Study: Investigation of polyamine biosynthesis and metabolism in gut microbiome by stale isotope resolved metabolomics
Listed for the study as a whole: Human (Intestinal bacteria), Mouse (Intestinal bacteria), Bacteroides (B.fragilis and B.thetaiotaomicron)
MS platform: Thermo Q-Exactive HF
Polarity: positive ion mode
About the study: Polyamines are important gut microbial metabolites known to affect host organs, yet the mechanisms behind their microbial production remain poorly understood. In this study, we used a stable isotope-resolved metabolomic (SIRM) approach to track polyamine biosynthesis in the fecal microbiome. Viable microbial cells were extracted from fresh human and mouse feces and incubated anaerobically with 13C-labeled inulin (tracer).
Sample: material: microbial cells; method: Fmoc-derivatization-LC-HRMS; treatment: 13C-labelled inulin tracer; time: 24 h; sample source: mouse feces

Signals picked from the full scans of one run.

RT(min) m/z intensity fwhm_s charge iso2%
12.80 130.120 1.9e6 3 - -
12.81 130.199 2.6e6 5 - -
12.83 102.128 4.5e6 4 - -
12.83 130.119 2.3e6 3 - -
12.86 102.128 4.4e6 3 - -
12.87 107.049 1.1e6 78 - -
12.87 130.166 3.5e6 2 - -
12.87 130.120 2.4e6 4 1 -
12.92 130.199 2.2e6 3 - -
12.94 130.118 1.9e6 2 - -
12.95 130.119 2.2e6 6 - -
12.98 130.143 7.8e5 3 - -
12.98 116.143 6.9e5 139 - -
12.98 130.199 2.4e6 5 1 -
12.99 130.121 1.0e6 2 - -
13.00 131.156 3.3e6 4 - -
13.00 102.128 4.7e6 2 - -
13.07 129.995 7.3e5 9 - -
13.07 130.324 6.8e5 2 - -
13.08 129.994 7.3e5 7 - -
13.09 130.143 8.3e5 5 - -
13.11 101.060 7.7e5 26 - -
13.18 102.128 4.7e6 6 - -
13.22 102.128 4.2e6 3 - -
13.27 295.287 8.7e5 24 - -
13.29 102.128 4.6e6 4 - -
13.31 130.120 2.7e6 4 - -
13.33 102.128 4.6e6 3 - -
13.39 102.128 4.4e6 3 - -
13.40 130.198 1.8e6 2 - -
13.43 124.087 4.4e6 1 - -
13.45 102.128 5.1e6 3 - -
13.45 130.119 2.5e6 3 - -
13.46 130.148 8.7e5 2 - -
13.47 101.071 7.0e5 90 - -
13.49 331.284 1.9e6 8 1 -
13.50 313.273 1.7e6 7 - -
13.51 131.156 3.1e6 11 - -
13.52 247.166 7.4e5 19 - -
13.55 102.128 4.4e6 3 - -
13.58 131.156 3.6e6 4 - -
13.64 130.199 2.5e6 5 - -
13.64 130.118 2.3e6 1 - -
13.68 130.199 2.6e6 2 1 -
13.68 814.373 6.2e5 8 - -
13.70 131.157 3.2e6 2 - -
13.70 812.366 9.1e5 6 - -
13.71 102.128 5.0e6 4 - -
13.71 131.156 3.2e6 2 - -
13.72 88.113 5.1e6 2 - -
13.74 131.167 8.0e5 11 - -
13.75 131.156 3.3e6 4 - -
13.82 130.198 2.4e6 2 - -
13.82 130.144 7.3e5 5 - -
13.83 391.283 2.6e6 18 1 -
13.83 413.265 7.3e5 14 1 -
13.85 102.128 4.8e6 3 - -
13.89 130.198 2.6e6 4 - -
13.89 130.118 1.8e6 1 - -
13.89 102.128 3.5e6 2 - -
13.92 130.199 2.4e6 6 - -
13.93 130.142 6.6e5 3 - -
13.93 284.330 8.5e5 2 - -
13.94 130.122 6.4e5 2 - -
13.97 371.100 6.5e5 7 - -
13.98 102.128 5.0e6 2 - -
13.98 131.156 3.5e6 2 - -
13.98 408.307 1.0e6 10 - -
14.00 173.132 7.1e5 6 - -
14.02 130.119 2.4e6 5 - -
14.02 130.146 8.5e5 2 - -
14.02 244.190 6.2e5 9 - -
14.02 226.180 4.4e6 8 1 -
14.02 131.156 3.4e6 4 - -
14.02 228.195 1.4e6 9 - -
14.02 208.169 8.2e5 8 1 -
14.04 130.199 2.5e6 7 - -
14.05 131.156 3.5e6 1 - -
14.05 209.153 9.3e5 9 - -
14.06 99.081 7.1e5 7 - -
14.08 107.049 1.0e6 31 - -
14.10 131.156 3.2e6 4 - -
14.19 130.199 2.5e6 4 - -
14.23 130.120 2.3e6 5 - -
14.27 102.128 4.0e6 5 - -
14.28 102.128 4.4e6 6 - -
14.29 131.156 3.4e6 7 - -
14.29 130.119 2.5e6 2 - -
14.29 130.198 1.7e6 2 - -
14.31 130.200 2.0e6 2 - -
14.32 130.118 2.0e6 1 - -
14.32 130.198 2.1e6 2 - -
14.32 130.170 8.9e5 3 - -
14.33 131.156 3.3e6 5 - -
14.36 226.180 2.0e6 9 1 -
14.36 408.307 6.1e5 8 1 -
14.36 228.195 2.3e6 9 - -
14.36 244.190 1.4e6 8 1 -
14.39 102.128 4.4e6 2 - -
14.42 131.156 3.3e6 2 - -
14.43 88.113 4.4e6 2 - -
14.44 131.156 3.6e6 10 - -
14.47 102.128 4.6e6 2 - -
14.47 129.995 7.8e5 4 - -
14.50 130.119 2.4e6 10 - -
14.51 129.996 6.8e5 5 - -
14.53 102.128 3.8e6 2 - -
14.53 284.331 6.9e5 1 - -
14.60 130.198 2.4e6 1 - -
14.62 131.156 3.5e6 4 - -
14.62 384.347 9.1e5 9 - -
14.68 130.199 2.5e6 3 - -
14.69 131.157 3.4e6 2 - -
14.71 130.120 2.3e6 2 - -
14.75 130.199 2.7e6 1 - -
14.78 102.128 5.0e6 4 - -
14.78 247.166 7.1e5 16 - -
14.79 107.049 8.4e5 10 - -
14.81 406.252 1.2e6 10 - -
14.86 130.199 2.5e6 8 - -
14.87 102.128 4.7e6 10 - -
14.89 130.119 2.6e6 2 - -
14.93 130.173 8.4e5 6 - -
14.95 130.199 2.6e6 4 1 -
14.95 130.118 2.1e6 2 - -
14.96 130.120 2.6e6 3 1 -
14.99 131.156 3.3e6 5 - -
14.99 130.120 1.7e6 1 - -
14.99 129.996 7.0e5 4 - -
15.03 102.128 4.8e6 5 - -
15.11 130.120 2.8e6 6 1 -
15.14 130.199 2.5e6 2 - -
15.17 88.112 5.2e6 1 - -
15.18 102.128 4.7e6 2 - -
15.21 107.049 8.3e5 37 - -
15.22 373.303 3.0e6 1 1 -
15.22 171.149 2.6e6 1 - -
15.22 130.198 2.5e6 2 - -
15.22 295.287 1.9e6 2 - -
15.22 284.330 1.0e6 2 - -
15.22 297.284 7.0e5 1 - -
15.22 130.119 3.2e6 6 - -
15.24 130.166 3.6e6 2 - -
15.25 102.128 3.9e6 6 - -
15.25 130.199 2.5e6 3 - -
15.26 299.061 8.9e5 1 - -
15.26 223.063 8.1e5 1 - -
15.28 130.119 2.5e6 1 - -
15.29 130.120 2.1e6 2 - -
15.30 88.113 3.0e6 2 - -
15.33 102.128 4.2e6 2 - -
15.36 131.156 3.6e6 4 - -
15.38 102.128 4.7e6 6 - -
15.38 80.050 1.2e6 7 - -
15.41 130.198 2.2e6 2 - -
15.41 130.122 6.9e5 4 - -
15.44 102.128 4.9e6 7 - -
15.44 130.199 2.5e6 4 - -
15.45 130.118 2.4e6 2 - -
15.45 130.150 1.5e6 4 - -
15.48 128.143 3.5e6 1 - -
15.48 171.149 3.3e6 1 - -
15.48 373.303 3.2e6 1 1 -
15.48 295.287 2.3e6 1 1 -
15.48 310.310 1.7e6 7 1 -
15.48 301.140 8.3e5 1 - -
15.51 130.198 1.9e6 3 - -
15.55 284.331 4.1e6 1 - -
15.55 297.284 8.9e5 1 - -
15.57 131.156 4.0e6 7 - -
15.57 131.158 1.3e6 2 - -
15.59 130.198 2.5e6 2 - -
15.60 130.120 2.4e6 4 - -
15.60 80.050 1.2e6 22 - -
15.62 102.128 4.9e6 5 - -
15.64 130.199 3.0e6 5 - -
15.64 101.071 6.8e5 15 - -
15.66 130.170 1.0e6 3 - -
15.67 284.331 2.1e6 2 - -
15.71 102.128 4.0e6 1 - -
15.73 102.128 4.5e6 4 - -
15.73 131.167 6.4e5 3 - -
15.76 284.331 1.5e6 1 - -
15.78 130.151 1.4e6 3 - -
15.78 284.294 7.9e5 13 - -
15.86 131.156 3.8e6 4 - -
15.90 102.128 4.7e6 8 - -
15.91 131.156 3.7e6 5 - -
15.97 102.128 4.4e6 6 - -
15.97 341.304 6.2e5 4 - -
15.98 131.156 4.2e6 5 - -
15.98 336.325 9.9e5 10 - -
16.04 359.315 1.3e6 8 - -
16.07 102.128 4.2e6 3 - -
16.07 341.304 7.3e5 4 - -
16.10 91.987 6.6e5 3 - -
16.14 131.156 4.9e6 4 - -
16.14 107.049 1.2e6 14 - -
16.17 102.128 4.9e6 6 - -
16.20 295.287 1.4e6 19 - -
